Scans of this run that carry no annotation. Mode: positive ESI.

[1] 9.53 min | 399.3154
# major, 30-70%
123.0398, 211.1071, 397.3094, 202.9707, 382.4084, 267.1191, 111.0922, 350.8302, 156.9907, 307.9532, 317.1515, 397.4558, 355.1133, 367.9931, 179.0702, 285.1401
# dominant, above 70% of base peak
116.9715, 377.9991

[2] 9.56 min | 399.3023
# major, 30-70%
159.9715, 378.0114, 349.9877, 368.0035, 350.9933, 273.1001, 348.9974, 118.9608, 140.9969, 155.9761, 131.0791, 193.0868, 245.9344, 282.2841, 397.1550
# dominant, above 70% of base peak
117.9588, 115.9643, 116.9721

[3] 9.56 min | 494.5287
# trace, below 10%
435.2638, 284.8100, 489.8174, 213.1508, 238.9194, 239.2515, 366.3522, 336.8359, 408.7842, 125.0025, 438.2511, 214.8000, 370.9559, 405.2188, 454.1221, 265.7866, 282.2739
# dominant, above 70% of base peak
494.5313

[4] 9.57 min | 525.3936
# minor, 10-30%
282.1151, 221.1416, 523.3745, 250.1231, 301.0563, 506.0618, 234.9200, 191.8935, 241.1857, 309.1710, 341.1585, 408.1452, 523.3205, 249.8916, 287.1992
# major, 30-70%
190.9020
# dominant, above 70% of base peak
522.5982, 523.5998

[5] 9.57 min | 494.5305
# major, 30-70%
197.0732, 331.1487, 189.1617, 361.7914, 492.3403, 297.1320, 438.5057, 372.2152, 123.0278, 489.8146, 179.1194, 276.7784, 192.9012
# dominant, above 70% of base peak
475.7115, 242.2484, 217.0963, 267.1261, 162.8934

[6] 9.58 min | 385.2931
# trace, below 10%
82.9440, 161.9680, 220.2084, 245.2237, 321.3101, 165.0502, 253.1089, 165.1778, 198.1191, 207.0869, 324.3146, 185.1022, 157.1014
# minor, 10-30%
338.3402, 343.7964, 263.1268
# major, 30-70%
383.2790
# dominant, above 70% of base peak
385.2950

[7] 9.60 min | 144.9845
# trace, below 10%
123.9607, 122.9673
# major, 30-70%
131.9605, 144.9811
# dominant, above 70% of base peak
121.9664

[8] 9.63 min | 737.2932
# trace, below 10%
611.5741, 692.7036, 520.7206, 195.1558, 421.9030, 457.2520, 627.9591, 735.1754, 321.1712, 423.2000, 181.8981
# minor, 10-30%
407.0258, 735.5103, 477.0729, 336.7573, 337.8702
# major, 30-70%
570.3824
# dominant, above 70% of base peak
569.3811

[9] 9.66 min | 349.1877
# trace, below 10%
347.1698, 184.9646, 207.1036, 187.1071, 278.2196, 179.0022, 327.0074, 221.8809, 347.2289, 239.2051
# dominant, above 70% of base peak
349.1851

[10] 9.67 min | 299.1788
# major, 30-70%
118.9720, 216.9403, 239.1237, 143.0869, 255.1274, 297.0993, 129.9715, 211.1313, 283.1821, 297.2395
# dominant, above 70% of base peak
297.1667, 253.1764, 256.0892, 133.0877

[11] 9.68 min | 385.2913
# trace, below 10%
338.3383, 255.0916, 123.1165, 383.3182, 152.0699, 141.1281, 161.9685, 269.1266, 149.1286, 158.9525, 222.1162, 209.0687, 296.1445, 315.2667, 317.1920, 383.1646
# minor, 10-30%
383.2809
# dominant, above 70% of base peak
385.2905

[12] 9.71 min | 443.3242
# major, 30-70%
441.1666, 441.2109, 265.0626, 255.0818, 338.2089, 101.0705, 376.9684, 210.9739, 246.0894, 179.0677, 263.1627, 341.1217, 401.0089, 440.9996
# dominant, above 70% of base peak
197.0768, 255.1196, 369.2067, 441.5334

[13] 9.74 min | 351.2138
# trace, below 10%
149.1305, 303.9875, 259.1713, 241.0111, 136.0788, 137.0560, 144.9964, 184.8858, 125.0202, 185.9783
# dominant, above 70% of base peak
349.1862

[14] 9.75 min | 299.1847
# trace, below 10%
89.0602, 133.0825, 280.1297, 221.0645, 175.1003, 219.0383, 297.1482, 132.9874, 123.0803, 167.0391, 253.1758, 154.0845, 283.1702, 177.1124, 214.1517, 131.0476, 242.1491
# dominant, above 70% of base peak
299.1825

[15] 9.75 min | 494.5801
# major, 30-70%
320.1580, 266.1509, 325.1278, 242.2833, 492.2718, 284.7848, 435.3433, 465.2062, 465.7900
# dominant, above 70% of base peak
270.3177, 363.7902, 492.5476, 267.1258, 270.2782, 381.8053, 326.1975, 251.0971, 489.8089

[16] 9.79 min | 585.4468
# trace, below 10%
82.9415, 475.9937, 373.1299, 311.1459, 560.8845, 435.3107, 480.0376, 582.5821, 186.9618, 249.0351, 271.0934, 311.9357, 420.1584, 221.1511, 582.4572, 336.8099
# minor, 10-30%
558.0154
# dominant, above 70% of base peak
585.4536

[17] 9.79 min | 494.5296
# trace, below 10%
451.4001, 209.0829, 183.0609, 270.3235, 361.2326, 193.0770, 176.9756, 249.1301, 284.9931, 211.0434, 190.9027, 204.8482, 437.1699, 492.2948, 492.9394, 206.8802, 276.1637
# dominant, above 70% of base peak
494.5313

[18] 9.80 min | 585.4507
# trace, below 10%
80.9485, 190.9003, 330.1678, 173.0843, 195.1241, 529.3867, 131.9547, 217.1059, 239.1212, 475.9937, 583.2983, 142.9815, 176.0079, 421.0022, 508.4627, 125.0192
# minor, 10-30%
558.0313
# dominant, above 70% of base peak
585.4467

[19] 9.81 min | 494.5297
# minor, 10-30%
270.2805, 365.1634, 177.1509, 322.2019, 433.0160, 471.9852, 267.2378, 489.8065
# major, 30-70%
98.9844, 492.5626, 328.8201, 487.8149, 235.1266, 162.0991, 242.2465, 427.9555, 426.1806
# dominant, above 70% of base peak
217.1036

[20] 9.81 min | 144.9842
# trace, below 10%
103.0880
# major, 30-70%
131.9621, 144.9811
# dominant, above 70% of base peak
121.9654

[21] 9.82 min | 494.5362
# major, 30-70%
355.2231, 381.8085, 390.8164, 492.3031, 378.1145, 363.7861, 367.1364, 391.2802, 491.4183, 221.0808, 324.1937, 435.1958, 190.9006, 299.3177, 179.8731, 487.9298
# dominant, above 70% of base peak
471.7882, 489.7977

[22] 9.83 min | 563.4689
# minor, 10-30%
238.1190, 294.1794, 561.3708, 153.0533, 397.1823, 210.1238, 181.1244, 560.5098, 195.1389, 282.3153, 439.0786
# major, 30-70%
209.1207, 507.4022, 293.1744, 281.2926
# dominant, above 70% of base peak
237.1112, 282.2786, 563.4635

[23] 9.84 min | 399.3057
# trace, below 10%
165.0956, 177.0892, 278.9634, 368.9899, 118.9654, 135.0044, 190.8650, 377.9971, 195.8816, 161.9646, 353.1610, 382.3326, 179.0694, 209.0653
# minor, 10-30%
115.9638, 397.2865, 117.9602
# dominant, above 70% of base peak
399.3050

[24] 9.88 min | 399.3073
# trace, below 10%
377.9999, 357.9968, 358.9944, 397.2141, 190.9018, 160.9583, 337.0577, 248.9158, 397.2925, 137.0550, 376.9850, 270.9849, 353.9909, 225.1055
# minor, 10-30%
367.9987, 115.9661, 117.9590
# dominant, above 70% of base peak
399.3069

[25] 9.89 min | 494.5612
# trace, below 10%
492.5657, 287.0064, 455.0042, 441.4536, 488.4032, 245.1123, 316.0096, 320.7492, 340.1501, 163.1064, 283.1518, 168.0163, 247.7752, 269.1308, 322.2445, 351.1380, 406.2964
# dominant, above 70% of base peak
494.5634

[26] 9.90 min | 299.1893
# major, 30-70%
89.0576, 136.0129, 280.2671, 240.1271, 271.1414, 220.1382, 194.1208, 232.8730
# dominant, above 70% of base peak
233.8800, 253.1806, 187.9681

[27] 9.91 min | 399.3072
# trace, below 10%
306.9709, 165.0973, 327.1133, 235.1007, 391.0090, 181.0841, 237.1084, 115.9629, 329.9557, 130.0880, 297.1279, 309.9553, 367.9957, 159.9781
# minor, 10-30%
378.0057, 117.9609, 397.2931
# dominant, above 70% of base peak
399.3059

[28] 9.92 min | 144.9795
# trace, below 10%
123.9624
# major, 30-70%
131.9613, 144.9808
# dominant, above 70% of base peak
121.9659

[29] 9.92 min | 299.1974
# major, 30-70%
283.1783, 297.2412, 189.0905, 161.1342, 297.1292, 109.0977
# dominant, above 70% of base peak
107.0891

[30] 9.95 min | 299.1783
# trace, below 10%
297.1628, 254.1765, 296.1007
# minor, 10-30%
253.1715, 297.2477
# dominant, above 70% of base peak
299.1822

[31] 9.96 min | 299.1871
# minor, 10-30%
187.9849, 243.0766, 256.1051, 170.9858
# major, 30-70%
89.0606, 297.1006, 284.1314, 97.0226, 253.0318, 106.0907
# dominant, above 70% of base peak
283.1711

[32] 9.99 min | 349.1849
# trace, below 10%
207.0545, 282.9028, 80.9454, 313.2811, 305.1588, 266.7133, 347.2241, 268.7913
# minor, 10-30%
347.1885
# dominant, above 70% of base peak
349.1841

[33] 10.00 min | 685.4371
# trace, below 10%
215.1562, 296.9639, 567.6837, 682.1284, 262.2091, 683.3793, 643.3129, 385.1844, 448.7885, 140.1203, 144.1060, 221.0493, 249.1164, 493.9858, 212.0932, 285.0499, 618.8675
# dominant, above 70% of base peak
685.4391

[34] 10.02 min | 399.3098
# trace, below 10%
352.6762, 266.9758, 261.1324, 285.1251, 314.9509, 187.9370, 378.0037, 233.1135, 247.9334, 301.1696, 333.0156, 358.0054, 376.9462, 243.9452
# minor, 10-30%
115.9660, 117.9555, 353.1769
# dominant, above 70% of base peak
399.3105

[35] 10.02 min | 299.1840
# trace, below 10%
166.1307, 188.0697, 253.1390, 164.9769, 106.0847, 233.9532
# minor, 10-30%
297.1663, 253.1822
# dominant, above 70% of base peak
299.1839

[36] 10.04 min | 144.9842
# trace, below 10%
133.9596, 123.9730, 114.9554
# minor, 10-30%
144.9818
# major, 30-70%
131.9609
# dominant, above 70% of base peak
121.9655

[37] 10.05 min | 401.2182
# trace, below 10%
309.9561, 360.1986, 76.9327, 353.6799, 368.0001, 190.9015, 349.9879, 353.1944, 260.0357, 211.1706, 217.1071, 344.6653, 358.0031, 381.2023
# minor, 10-30%
352.6827, 399.2657, 117.9601
# dominant, above 70% of base peak
399.3074

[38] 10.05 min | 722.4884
# trace, below 10%
383.1461, 607.3955, 439.2018, 665.4520, 608.3982, 495.2654, 553.3234, 687.4453, 552.3347, 409.2636
# minor, 10-30%
686.4395, 663.4537, 551.3241, 664.4628
# dominant, above 70% of base peak
685.4361

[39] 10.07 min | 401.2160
# trace, below 10%
262.0528, 264.0415, 224.0167, 273.0564, 360.1972, 368.9944
# minor, 10-30%
117.9594, 222.0192, 354.1727, 353.1802, 325.1478, 353.6768, 367.9962, 281.0705, 399.2353, 374.1990
# major, 30-70%
352.6823
# dominant, above 70% of base peak
399.3085

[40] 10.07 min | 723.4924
# trace, below 10%
607.3893, 664.4648, 687.4484, 495.2644, 439.2038, 496.2672, 608.3951, 383.1487
# minor, 10-30%
663.4515, 551.3255
# major, 30-70%
686.4391
# dominant, above 70% of base peak
685.4363

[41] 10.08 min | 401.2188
# trace, below 10%
353.6696, 344.6837, 390.7060, 368.9948
# minor, 10-30%
367.9987, 354.1825, 115.9646, 117.9605, 389.7120, 379.0019, 360.1961, 361.1814, 387.0087, 399.2209
# major, 30-70%
353.1798, 378.0011
# dominant, above 70% of base peak
399.3083, 352.6777

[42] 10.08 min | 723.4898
# trace, below 10%
551.3274, 495.2697, 664.4666, 607.3939, 439.1998, 687.4395, 552.3322, 608.3941
# minor, 10-30%
663.4568
# major, 30-70%
686.4393
# dominant, above 70% of base peak
685.4368

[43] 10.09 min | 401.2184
# trace, below 10%
398.9518, 356.6693, 353.1826, 354.7054, 347.8355, 174.1408, 267.1175, 317.8873, 128.0678, 391.7027, 354.6782, 380.7039
# minor, 10-30%
352.6743, 353.6805, 368.0057, 378.0022, 360.1886
# dominant, above 70% of base peak
399.3075

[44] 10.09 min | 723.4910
# trace, below 10%
439.2029, 495.2662, 685.5043, 551.3293, 383.1392, 607.3800, 664.4649, 687.4482, 496.2641, 608.3828
# minor, 10-30%
663.4467
# major, 30-70%
686.4405
# dominant, above 70% of base peak
685.4366

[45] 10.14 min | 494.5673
# trace, below 10%
334.8119, 492.5285, 325.0652, 96.0873, 318.7895, 434.1955, 349.2012, 363.7865, 489.8078, 93.0699, 341.7873, 421.2694, 107.9640, 270.3131, 326.1604, 447.7605, 451.2991
# dominant, above 70% of base peak
494.5699

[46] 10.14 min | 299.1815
# trace, below 10%
297.1362, 134.9639, 256.9687, 139.0669, 180.1030, 223.1637, 253.0633, 213.1204, 257.1433, 284.1555
# dominant, above 70% of base peak
299.1833

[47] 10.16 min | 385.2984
# minor, 10-30%
160.9819, 227.1290, 255.1249, 237.1100, 383.3215, 117.9553, 233.0224, 342.8937
# major, 30-70%
383.2139, 132.9799, 367.3366, 251.1150, 383.1383, 135.0788, 198.0120
# dominant, above 70% of base peak
383.2744

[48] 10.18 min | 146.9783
# trace, below 10%
131.9585, 116.9601
# minor, 10-30%
121.9666
# dominant, above 70% of base peak
123.9627, 133.9604, 146.9812

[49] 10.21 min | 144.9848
# trace, below 10%
132.9649, 119.9763, 133.9608
# major, 30-70%
144.9832
# dominant, above 70% of base peak
121.9653, 131.9617

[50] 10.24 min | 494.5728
# trace, below 10%
453.8012, 97.0791, 245.9865, 272.9853, 361.7957, 307.0681, 123.0443, 230.8800, 489.8094, 492.9871, 219.1296, 435.1524, 225.0784, 330.1860, 375.1798, 280.2648, 492.3479
# dominant, above 70% of base peak
494.5663

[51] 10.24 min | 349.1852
# trace, below 10%
231.1001, 293.1244, 265.1030, 306.0663, 347.1389, 311.0082, 207.1013, 332.9667, 347.0024
# minor, 10-30%
347.1731
# dominant, above 70% of base peak
349.1842

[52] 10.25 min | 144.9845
# trace, below 10%
123.9609
# major, 30-70%
131.9602, 144.9828
# dominant, above 70% of base peak
121.9662

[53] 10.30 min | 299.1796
# trace, below 10%
185.0825, 90.9572, 139.1112, 151.1412, 129.9866, 259.8985, 272.0052, 217.8439, 297.1642
# dominant, above 70% of base peak
299.1833

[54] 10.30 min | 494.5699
# trace, below 10%
356.9346, 439.2687, 238.1499, 89.0587, 324.0974, 345.1317, 491.3275, 397.4357, 408.7956, 177.1054, 251.1195, 361.1923, 492.2163, 115.9648, 331.0505, 473.0418, 97.1041
# dominant, above 70% of base peak
494.5653

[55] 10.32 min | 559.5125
# trace, below 10%
285.1318, 135.0034, 148.9373, 215.0265, 495.0781, 557.2410, 239.1323, 334.9588, 223.0622, 308.1801, 319.0388, 482.0195, 538.4199, 101.0716
# minor, 10-30%
282.2733, 557.3138
# major, 30-70%
281.2941
# dominant, above 70% of base peak
559.5207

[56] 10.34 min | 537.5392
# trace, below 10%
355.1323, 318.7920, 489.2889, 209.0762, 295.0997, 182.0653, 491.1492, 122.0651, 251.1136, 264.1253
# minor, 10-30%
203.0513, 471.8013, 299.3030, 534.3810
# major, 30-70%
281.2938, 283.2846
# dominant, above 70% of base peak
282.2790, 537.5328

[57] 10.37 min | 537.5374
# trace, below 10%
300.3147, 281.3519, 284.2846, 191.0750, 535.3181, 465.2423, 208.8776, 471.8023, 137.0632, 231.0692, 85.0252, 309.3434
# minor, 10-30%
281.2982, 299.3076, 489.7968
# major, 30-70%
283.2826
# dominant, above 70% of base peak
537.5306, 282.2782

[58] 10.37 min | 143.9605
# trace, below 10%
133.9836, 129.9700, 84.0792, 103.9560, 122.9741, 123.9661, 116.9513, 116.9747
# major, 30-70%
131.9612
# dominant, above 70% of base peak
121.9659

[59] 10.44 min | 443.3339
# trace, below 10%
441.2147, 181.0884, 395.9919, 275.9471, 353.6750, 441.0538, 151.0692, 204.9879, 291.1549, 277.1009, 283.0858, 197.0886, 253.1021, 295.1148, 418.8443
# minor, 10-30%
441.3151, 441.3522
# dominant, above 70% of base peak
443.3347

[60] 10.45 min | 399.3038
# trace, below 10%
387.0099, 378.9999, 397.1845, 377.0007, 77.0201, 349.9872, 369.0460, 378.2392, 285.9410, 191.0678
# minor, 10-30%
368.9974, 117.9606, 368.0012, 115.9632, 357.9940, 397.2784
# major, 30-70%
378.0009
# dominant, above 70% of base peak
399.3065

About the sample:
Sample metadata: blank or medium control
